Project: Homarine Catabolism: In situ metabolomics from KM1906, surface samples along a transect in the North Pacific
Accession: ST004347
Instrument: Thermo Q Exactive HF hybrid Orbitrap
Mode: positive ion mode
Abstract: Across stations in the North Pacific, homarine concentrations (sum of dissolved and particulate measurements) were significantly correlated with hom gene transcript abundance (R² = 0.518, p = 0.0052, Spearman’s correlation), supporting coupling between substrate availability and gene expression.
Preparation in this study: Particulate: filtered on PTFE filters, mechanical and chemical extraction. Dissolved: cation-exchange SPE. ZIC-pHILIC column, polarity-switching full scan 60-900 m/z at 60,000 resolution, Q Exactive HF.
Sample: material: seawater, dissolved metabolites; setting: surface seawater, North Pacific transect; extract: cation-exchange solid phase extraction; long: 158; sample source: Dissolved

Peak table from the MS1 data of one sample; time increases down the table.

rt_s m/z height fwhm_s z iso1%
1145 125.082 2.0e4 96 - -
1145 316.954 1.7e4 4 - -
1145 211.170 1.6e4 15 - -
1145 423.869 1.5e4 8 - -
1146 109.076 1.8e4 40 - -
1146 353.906 1.7e4 22 - -
1146 72.045 1.7e4 49 - -
1147 232.114 2.0e4 44 - -
1147 416.374 1.5e4 12 - -
1147 156.077 1.4e4 19 - -
1148 323.910 2.1e4 11 - -
1148 421.873 1.7e4 11 - -
1149 136.076 2.1e4 21 - -
1149 195.088 1.6e4 74 - -
1150 77.039 5.1e4 45 - -
1150 398.913 2.0e4 42 - -
1150 340.268 1.7e4 64 - -
1150 178.123 1.6e4 67 - -
1150 369.135 1.5e4 11 - -
1150 360.906 1.5e4 7 - -
1150 212.212 1.4e4 24 - -
1150 180.940 1.4e4 37 - -
1151 334.090 2.4e4 48 - -
1151 438.843 1.7e4 34 - -
1151 210.930 1.6e4 10 - -
1152 380.858 1.9e4 10 - -
1152 234.116 1.6e4 10 - -
1152 149.117 1.6e4 43 - -
1152 383.877 1.6e4 14 - -
1152 600.849 1.5e4 11 - -
1152 356.280 1.5e4 9 - -
1152 399.347 1.5e4 8 - -
1153 473.898 1.8e4 112 - -
1153 280.162 1.7e4 26 - -
1153 173.081 1.6e4 28 - -
1154 311.945 1.8e4 47 - -
1155 170.154 2.0e4 42 - -
1155 274.937 1.8e4 4 - -
1155 227.282 1.8e4 13 - -
1155 184.920 1.8e4 74 - -
1155 240.142 1.7e4 44 - -
1156 412.889 1.8e4 13 - -
1156 73.077 1.7e4 34 - -
1156 182.027 1.7e4 19 - -
1157 93.041 1.6e4 24 - -
1158 67.042 1.5e4 7 - -
1158 63.064 1.6e4 13 - -
1159 157.122 1.8e4 98 - -
1161 230.175 2.0e4 130 - -
1162 197.154 1.6e4 8 - -
1162 276.921 1.5e4 12 - -
1163 210.930 1.7e4 21 - -
1163 233.122 1.7e4 25 - -
1164 72.045 1.6e4 25 - -
1164 227.285 1.6e4 18 - -
1165 165.091 1.6e4 10 - -
1166 101.080 1.6e4 5 - -
1166 128.093 1.4e4 24 - -
1167 73.066 1.9e4 62 - -
1167 340.268 1.5e4 7 - -
1167 125.108 1.4e4 28 - -
1168 362.929 1.8e4 29 - -
1168 380.900 1.7e4 33 - -
1169 375.887 1.6e4 42 - -
1169 229.200 1.4e4 7 - -
1171 124.041 2.0e4 44 - -
1172 239.932 1.6e4 39 - -
1173 416.374 1.6e4 7 - -
1174 101.035 1.8e4 115 - -
1174 404.859 1.5e4 21 - -
1174 421.873 1.4e4 20 - -
1175 188.948 1.7e4 10 - -
1175 179.064 1.7e4 11 - -
1176 215.164 1.8e4 60 - -
1176 280.163 1.7e4 7 - -
1176 241.004 1.5e4 15 - -
1176 412.889 1.5e4 19 - -
1177 207.018 1.9e4 63 - -
1177 392.961 1.6e4 17 - -
1177 128.093 1.5e4 6 - -
1178 230.175 2.0e4 88 - -
1178 370.982 2.0e4 46 - -
1178 111.117 1.8e4 27 - -
1178 198.950 1.5e4 18 - -
1179 81.071 1.5e4 23 - -
1179 158.118 1.4e4 10 - -
1180 193.002 2.8e4 19 - -
1181 251.985 1.5e4 134 - -
1181 266.915 1.4e4 8 - -
1183 101.080 1.4e4 16 - -
1185 61.049 1.9e4 35 - -
1185 353.906 1.6e4 20 - -
1187 440.907 1.7e4 10 - -
1187 374.856 1.6e4 20 - -
1187 193.095 1.4e4 31 - -
1188 91.030 1.6e4 99 - -
1188 111.117 1.6e4 21 - -
1190 144.081 1.5e4 16 - -
1190 221.017 1.4e4 7 - -
1191 379.901 1.7e4 45 - -
1193 124.040 1.7e4 20 - -
1193 173.081 1.5e4 9 - -
1194 265.177 1.8e4 67 - -
1194 323.910 1.5e4 16 - -
1194 352.910 1.5e4 11 - -
1194 252.929 1.4e4 12 - -
1195 128.082 1.8e4 8 - -
1195 215.164 1.7e4 9 - -
1195 227.285 1.7e4 25 - -
1195 170.118 1.5e4 8 - -
1196 136.950 6.3e4 133 - -
1196 120.973 4.3e4 117 - -
1197 102.034 1.6e4 22 - -
1197 274.959 1.5e4 20 - -
1197 105.070 1.5e4 22 - -
1197 130.933 1.5e4 9 - -
1198 77.039 5.1e4 12 - -
1198 100.025 2.1e4 48 - -
1198 106.066 1.6e4 20 - -
1199 318.939 4.4e4 85 - -
1199 312.041 2.1e4 34 - -
1199 213.077 1.9e4 67 - -
1199 120.024 1.8e4 46 - -
1199 440.906 1.7e4 11 - -
1199 356.280 1.7e4 21 - -
1199 242.914 1.7e4 7 - -
1199 73.077 1.7e4 34 - -
1199 123.081 1.6e4 68 - -
1200 179.064 1.6e4 17 - -
1200 552.871 1.5e4 23 - -
1200 141.051 5.3e4 163 - -
1201 184.920 2.1e4 16 - -
1201 214.906 1.8e4 48 - -
1201 183.138 1.7e4 13 - -
1201 108.045 1.6e4 13 - -
1201 136.062 1.5e4 21 - -
1202 77.039 4.8e4 7 - -
1202 153.128 1.9e4 46 - -
1202 240.142 1.9e4 34 - -
1202 142.086 1.7e4 26 - -
1202 380.859 1.7e4 39 - -
1203 215.164 1.6e4 12 - -
1204 170.154 1.7e4 40 - -
1204 67.042 1.6e4 15 - -
1205 261.121 2.0e4 43 - -
1205 232.114 2.0e4 20 - -
1205 121.101 1.7e4 128 - -
1206 243.207 1.6e4 7 - -
1206 157.086 1.4e4 16 - -
1207 197.154 1.9e4 19 - -
1207 234.116 1.7e4 39 - -
1207 141.139 1.6e4 35 - -
1207 381.880 1.5e4 18 - -
1208 198.950 1.6e4 11 - -
1209 77.039 4.3e4 5 - -
1209 276.921 1.6e4 23 - -
1209 93.045 1.5e4 6 - -
1210 72.045 1.5e4 42 - -
1210 211.170 1.5e4 29 - -
1211 81.071 1.5e4 12 - -
1212 143.154 1.9e4 67 - -
1212 383.877 1.5e4 9 - -
1213 209.154 1.6e4 43 - -
1213 302.882 1.6e4 33 - -
1214 230.140 1.8e4 172 - -
1214 89.060 1.6e4 73 - -
1214 340.866 1.5e4 17 - -
1214 115.051 2.3e4 74 - -
1214 198.944 1.8e4 109 - -
1214 214.984 1.8e4 85 - -
1214 424.264 1.7e4 11 - -
1214 379.901 1.6e4 29 - -
1214 216.160 1.6e4 78 - -
1215 274.937 1.9e4 70 - -
1215 195.088 1.6e4 22 - -
1215 300.928 1.4e4 15 - -
1216 374.856 1.7e4 24 - -
1216 303.903 1.6e4 50 - -
1217 299.943 1.5e4 32 - -
1217 447.347 1.4e4 7 - -
1218 440.906 1.7e4 23 - -
1219 178.986 2.7e4 93 - -
1219 157.122 2.0e4 60 - -
1219 111.117 1.7e4 6 - -
1220 182.027 1.7e4 73 - -
1220 135.067 1.7e4 75 - -
1221 60.058 2.0e4 45 - -
1222 143.011 1.7e4 77 - -
1222 166.050 1.7e4 40 - -
1222 252.144 1.5e4 7 - -
1223 335.978 2.0e4 142 - -
1223 200.968 2.0e4 46 - -
1223 111.039 1.7e4 9 - -
1223 340.268 1.5e4 33 - -
1223 197.154 1.4e4 5 - -
1224 122.060 2.2e4 38 - -
1224 336.326 2.2e4 8 - -
1224 104.107 1.6e4 21 - -
1226 255.116 1.8e4 6 - -
1226 144.081 1.6e4 35 - -
